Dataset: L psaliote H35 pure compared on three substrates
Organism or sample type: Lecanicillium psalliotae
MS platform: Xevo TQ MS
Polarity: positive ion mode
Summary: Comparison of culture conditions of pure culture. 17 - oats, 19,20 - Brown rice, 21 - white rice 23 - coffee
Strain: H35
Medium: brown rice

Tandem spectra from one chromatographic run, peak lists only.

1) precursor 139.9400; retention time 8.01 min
- tall: 128.0610
- medium: 98.9606	103.9532

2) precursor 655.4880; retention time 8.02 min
- tall: 655.4905
- medium: 375.2499
- short: 89.0641	200.1590	213.1512	265.2021	280.1047	280.1223	314.2786	319.2167	337.1670	339.3101	376.2590	412.3701	428.2919	469.2826	498.3306	617.5345

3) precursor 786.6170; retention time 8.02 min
- tall: 184.0717
- medium: 185.0757	392.2357	551.3398	607.3903	698.5347
- short: 86.0953	124.0891	125.0031	281.0939	417.2346	445.2565	445.2721	495.2822	617.3613	663.4571	664.4547	744.5119

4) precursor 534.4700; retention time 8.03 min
- tall: 276.2706	516.4719
- medium: 133.0994	245.2263	258.2422	259.2426	262.2471	262.2609	263.2532	277.2666	277.2812	294.2781	354.3032	517.4819
- short: 161.1324	247.2422	439.2113	495.2749

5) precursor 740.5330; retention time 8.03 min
- tall: 599.5024	600.5068
- medium: 601.5074
- short: 263.2411	306.2806	337.2744	738.6088

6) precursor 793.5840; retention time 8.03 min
- tall: 483.3236	539.3569	777.5287

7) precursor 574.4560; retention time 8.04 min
- tall: 135.0779	150.1371	163.0049	199.1531	245.2292	251.1644	262.2534	263.2408	268.1110	276.2722	293.2393	311.2754	333.2853	355.0600	380.2998	463.1419	542.3911	560.4017

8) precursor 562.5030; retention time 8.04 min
- tall: 84.0853	135.1189	147.1220	188.0035	237.1110	264.2638	265.7014	308.2946	326.3098	338.1799	341.1645	441.8120	453.2387	475.0178	522.5411	544.4754	544.5065	545.5209

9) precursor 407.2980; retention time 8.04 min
- tall: 249.1639	251.1795	335.2711	349.2896	375.3058	376.3084
- medium: 173.1326	197.1315	199.1490	209.1325	223.1470	250.1697	252.1810	281.1908	282.2015	283.1991	291.2108	305.2267

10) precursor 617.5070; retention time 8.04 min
- tall: 617.5121
- medium: 575.4763	599.4991	600.5008
- short: 121.1024	279.2262	339.2914	364.2498	377.3145	447.3734	505.3825	505.4418	525.4677	545.4822	559.4442	574.4799	576.4813	577.4952

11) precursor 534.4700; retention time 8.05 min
- tall: 259.2440	262.2530	276.2683	516.4764
- medium: 105.0696	133.1034	245.2271	258.2350	258.2476	260.2449	263.2560	272.2586	277.2724	294.2804	336.2885	354.3006	517.4778
- short: 264.2707

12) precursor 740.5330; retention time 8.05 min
- tall: 599.5035	600.5067
- medium: 601.5128
- short: 738.6168

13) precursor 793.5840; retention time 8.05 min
- tall: 81.0711	112.0754	169.0977	176.0818	199.1467	279.1175	283.2644	317.2482	380.1400	420.1992	461.3624	510.3889	539.3477	609.4160	643.5306	694.2975	751.4708	752.4538

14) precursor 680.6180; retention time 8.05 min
- tall: 221.0834	341.0186	355.0698	429.0871	662.6065	663.6101
- medium: 119.0887	207.0357	262.2538	266.9973	280.2637	281.0502	298.2746	400.9821	644.5933	664.6133
- short: 147.0646	645.5958

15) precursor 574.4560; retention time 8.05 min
- tall: 79.0511	162.1392	241.1816	245.2232	251.1920	279.2218	327.2841	376.3039	387.3610	442.3209	498.4302	568.7720

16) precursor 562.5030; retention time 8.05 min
- tall: 135.1165	208.0450	227.1658	276.2685	282.2717	285.1047	299.3009	310.3176	363.0427	441.8013	474.9917	511.4839	544.4423	544.4853	544.5143	545.4795	546.5052	546.5343

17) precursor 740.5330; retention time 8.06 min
- tall: 599.5026	600.5052
- medium: 601.5076
- short: 337.2704	738.6126

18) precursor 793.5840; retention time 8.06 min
- tall: 81.0692	95.0869	124.9955	274.2521	375.3098	391.2220	418.1277	418.2359	422.2632	465.3096	469.3598	513.4120	620.5411	690.5693	696.3876	748.6033	754.5046	791.4599

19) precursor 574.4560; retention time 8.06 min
- tall: 138.0923	153.1333	177.1299	220.1698	221.0820	261.2163	301.2792	312.1214	315.2308	317.2231	320.2472	355.0700	375.2984	377.3202	449.2272	473.1613	497.4630	521.6185

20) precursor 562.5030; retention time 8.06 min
- tall: 79.0580	135.0826	163.1451	170.0521	179.1663	282.2835	299.3036	348.2949	430.3147	441.7939	528.4751	544.4604	544.4932	544.5160	545.4676	545.4935	546.4738	548.3416

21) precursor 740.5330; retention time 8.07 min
- tall: 599.5030	600.5057
- medium: 601.5036	601.5312
- short: 319.2653	337.2675	600.5450

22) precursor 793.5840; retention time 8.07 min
- tall: 135.0792	141.1193	173.1249	184.0715	210.0100	251.1867	374.2613	376.3113	417.1489	433.1891	465.3722	513.3011	513.3661	644.4866	673.4154	721.5463	736.3511	754.3578

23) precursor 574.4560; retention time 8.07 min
- tall: 574.4581
- medium: 91.0548	306.2280	317.2175	376.3069	534.4901
- short: 107.0876	161.1308	201.1591	221.0725	251.1719	264.2576	279.2393	283.2376	336.2070	383.2179	459.1387	532.3535

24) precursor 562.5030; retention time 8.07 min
- tall: 107.0869	133.0975	252.2313	259.2415	276.2664	282.2765	283.2821	308.2883	310.3008	327.3466	477.0007	498.4712	528.4677	529.4774	544.5172	546.4846	546.5051	547.4864

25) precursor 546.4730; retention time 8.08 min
- tall: 252.2316	276.2686	277.2704	348.2892	482.4707	510.4665	528.4756	529.4799
- medium: 253.2356	259.2412	294.2799	318.2818	349.2932	366.3013	483.4759	498.4669	499.4706	511.4704

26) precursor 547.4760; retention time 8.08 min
- tall: 252.2324	259.2416	276.2682	277.2707	348.2893	498.4674	510.4672	511.4690	528.4756	529.4800
- medium: 253.2354	294.2767	349.2941	482.4708	483.4763	499.4679	530.4838	547.4830

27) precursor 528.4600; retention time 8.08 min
- tall: 252.2336	276.2683	277.2722	482.4711	510.4671	511.4712
- medium: 259.2416	260.2423	483.4751	512.4741
- short: 105.0711	133.0994	135.1198	253.2378	405.2018	483.4501

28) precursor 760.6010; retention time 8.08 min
- tall: 184.0726	760.5969
- medium: 185.0782	281.0460	282.0477	342.0309	673.5217
- short: 125.0009	224.0843	281.0594	284.0447	341.0110	342.0130	430.0927	482.3705	564.0626	599.5012	672.5256

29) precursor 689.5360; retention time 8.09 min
- tall: 689.5350
- short: 74.0444	177.1626	207.0318	213.0181	221.0882	222.0876	256.1296	343.0003	343.0201	344.0169	359.0669	431.0917	432.0956	433.0784	434.0894	439.2557	547.4738

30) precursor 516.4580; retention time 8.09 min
- tall: 259.2447	262.2539	276.2717	318.2795	498.4671
- medium: 119.0869	235.2022	247.2469	248.2705	252.2314	275.2181	277.2479	277.2751	278.2743	477.2805	477.3332	479.3102	499.4628

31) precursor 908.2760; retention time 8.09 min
- tall: 281.0504	341.0192	355.0709	356.0662	429.0883
- medium: 207.0291	223.0586	266.9803	267.0054	282.0493	343.0154	357.0646	415.0316	430.0813	445.1244
- short: 199.0085	207.0412	628.4722

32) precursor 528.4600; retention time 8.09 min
- tall: 252.2316	276.2680	277.2706	482.4722	510.4668	511.4691
- medium: 253.2349	259.2415	483.4774	512.4684
- short: 109.1008	260.2512

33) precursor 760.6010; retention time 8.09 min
- tall: 184.0730
- medium: 86.0962	124.9997	185.0776	221.0839	281.0496	342.0130
- short: 209.0293	282.0559	283.0508	341.0201	343.0181	357.0617	377.3171	416.0356	499.3836	672.5212	672.5428

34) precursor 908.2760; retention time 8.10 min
- tall: 281.0508	341.0197	355.0689	356.0614
- medium: 73.0473	207.0342	266.9989	267.9935	281.1391	282.0528	342.0190	343.0130	356.0810	357.0631	429.0847	430.0831
- short: 223.0687	372.0912

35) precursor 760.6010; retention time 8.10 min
- tall: 184.0745	760.5915
- medium: 125.0028	185.0762	281.0533	282.0518	283.0500	341.0172	384.1075	621.4894
- short: 147.0656	221.0916	281.0384	357.0699	377.3146	480.3926	505.0903	505.1116

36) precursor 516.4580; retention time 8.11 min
- tall: 247.2357	262.2537	281.0451	318.2732	498.4514	498.4698	499.4684
- medium: 67.0512	107.0826	198.1341	217.1861	259.2480	263.2521	275.2760	290.2513	392.1988	408.1476	488.1748

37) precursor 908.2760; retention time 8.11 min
- tall: 281.0529	341.0169	355.0688	356.0682
- medium: 207.0370	223.0644	267.0018	281.0378	282.0533	342.0203	357.0616	371.1020	429.0887	430.0981
- short: 73.0481	225.0364	355.1913	629.4739

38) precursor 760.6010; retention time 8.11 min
- tall: 184.0740
- medium: 125.0027	185.0766	221.0785	281.0478	282.0344	282.0481	283.0487	342.0203	357.0671	672.5216	760.6041
- short: 282.0655	341.0137	351.2155	417.0339	621.4886	719.4534

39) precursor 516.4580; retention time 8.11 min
- tall: 247.2396	260.2482	281.0480	318.2752	319.2918	498.4746	499.4793
- medium: 79.0590	195.1392	203.1765	235.2008	262.2444	276.2705	304.2663	416.0334	499.4540	500.4516	500.4886

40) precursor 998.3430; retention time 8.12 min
- tall: 266.9998	281.0526	341.0188	355.0709	356.0707	429.0875
- medium: 73.0473	207.0316	223.0656	282.0519	342.0203	343.0177	357.0692	371.1008	430.0914
- short: 221.0830	267.9969	445.1175

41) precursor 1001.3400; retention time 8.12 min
- tall: 266.9977	281.0522	341.0185	342.0178	343.0187	355.0698	356.0715	357.0678	429.0856	431.0838
- medium: 73.0478	267.9981	268.9955	282.0487	283.0482	358.0670	430.0901	432.0856

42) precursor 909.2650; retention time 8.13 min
- tall: 281.0512	282.0524	341.0171	355.0698	356.0724	429.0832
- medium: 73.0484	207.0301	223.0629	267.0031	268.9980	342.0161	343.0154	357.0627	371.1043	372.0965	430.0894	631.4831

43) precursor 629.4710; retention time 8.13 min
- tall: 629.4745
- medium: 587.4827	588.4820
- short: 141.0886	317.2067	337.2695	349.2307	373.2371	374.2489	415.2486	517.3879	583.4261	586.4592	587.5290	588.5302	590.5638	591.3884	611.4437

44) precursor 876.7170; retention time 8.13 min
- tall: 579.4367	580.4357	857.6599
- medium: 319.2295	581.4373	581.4632	595.4317	596.4808	597.4421	597.4696	598.4407	598.4639	858.6618	859.6649
- short: 341.3217	504.1019	542.4620	579.6210

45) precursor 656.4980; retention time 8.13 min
- tall: 656.4923
- medium: 317.2114	373.2402	375.2495	637.5919
- short: 107.0835	131.0878	133.0954	262.2455	339.2786	374.2324	376.2558	377.2651	377.3157	441.3585	535.9977	619.5914	639.6049

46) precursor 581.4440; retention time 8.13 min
- tall: 282.2793	300.2878	548.5371	566.5482
- medium: 147.0679	223.0839	284.2919	318.2990	566.5917
- short: 247.2473	302.2082	304.2328	370.0702	523.3115	544.4427

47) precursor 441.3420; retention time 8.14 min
- tall: 147.0573	161.0981	324.9939	341.0113	341.0258	351.2707	361.1415	366.2835	400.9776	401.9923	402.9863	424.3660

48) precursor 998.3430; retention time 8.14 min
- tall: 267.0003	281.0510	341.0179	355.0708	356.0694	429.0876
- medium: 73.0475	207.0320	223.0643	282.0522	342.0157	343.0182	357.0682	371.1000	430.0990
- short: 221.0839	267.9989	415.0373

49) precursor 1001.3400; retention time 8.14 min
- tall: 266.9997	281.0502	282.0505	283.0491	341.0170	342.0175	343.0147	355.0696	356.0704	357.0687	358.0681	429.0884	430.0892	431.0834
- medium: 73.0480	207.0328	268.9944	371.1022

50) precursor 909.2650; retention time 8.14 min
- tall: 266.9982	281.0474	341.0164	355.0677	356.0685
- medium: 73.0463	147.0626	207.0344	267.9983	282.0485	342.0214	357.0706	371.0948	429.0883	430.0851	431.0835	631.4907
- short: 343.0145

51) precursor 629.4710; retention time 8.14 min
- tall: 629.4755
- medium: 317.2092
- short: 147.0052	253.2626	318.2078	349.2394	350.2326	350.2438	373.2337	374.2374	375.2576	486.1240	515.3121	587.2678	587.4711	587.4907	588.4883	604.4152

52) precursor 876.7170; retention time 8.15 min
- tall: 579.4366	580.4399
- medium: 581.4487	595.4559	597.4421	597.4744	857.6652	858.6660	859.6706
- short: 319.2231	333.2246	503.4298	595.4140	596.4917	598.4590	683.4653	850.7965	874.6752

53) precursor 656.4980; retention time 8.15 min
- tall: 656.4948
- medium: 317.2022	317.2185	373.2301	375.2478	637.5975
- short: 262.2516	281.2611	286.2358	301.2130	319.2157	321.2368	338.2744	374.2409	376.2542	609.4106	619.5847	638.5911

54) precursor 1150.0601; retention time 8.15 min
- tall: 268.9839	355.0712	586.4703	586.4954	586.5422	587.4927	588.4896	737.6024	738.6266
- medium: 223.0689	250.1510	474.3784	606.4634	680.2487	724.3943	736.5927	736.7018	739.6373

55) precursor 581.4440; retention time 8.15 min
- tall: 566.5490
- medium: 133.0842	264.2683	265.2542	282.2742	301.2152	318.2967	371.2156	400.9945	431.3177	548.5244	548.5480
- short: 300.2905	356.0672	363.3065	539.3879	564.4917	568.3667

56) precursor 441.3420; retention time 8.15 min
- tall: 158.9731	196.9796	341.0122	341.0269	354.1810	400.9656	400.9910
- medium: 121.0631	124.0812	149.0420	244.1720	334.6986	380.0721	401.1040	401.9812	402.9689	420.0103	422.2062

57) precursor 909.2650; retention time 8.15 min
- tall: 266.9984	281.0514	341.0125	355.0695	356.0690	357.0687	429.0904
- medium: 149.0453	207.0320	223.0626	267.9979	282.0490	341.0359	342.0212	343.0107	371.0914	430.0945	431.0866

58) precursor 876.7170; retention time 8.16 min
- tall: 579.4353	580.4461
- medium: 319.2223	581.4529	597.4422	598.4437	857.6605
- short: 182.1211	282.0475	294.0894	339.2147	553.4594	578.4346	595.4244	595.4658	599.4562	858.6683	859.6749

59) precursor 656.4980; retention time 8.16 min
- tall: 656.4932
- medium: 262.2529	317.2081	373.2317	637.6025
- short: 245.2329	263.2601	298.2672	317.2767	318.2126	327.9719	375.2442	376.2593	583.3359	619.5850	636.6041	637.5585	638.6008

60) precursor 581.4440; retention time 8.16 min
- tall: 282.2813	300.2957	566.5508
- medium: 121.1013	149.0587	195.1241	253.1849	264.2713	281.0640	300.2826	318.3034	371.2323	477.0060	479.4023	527.3509	541.1261	548.5425	566.5860
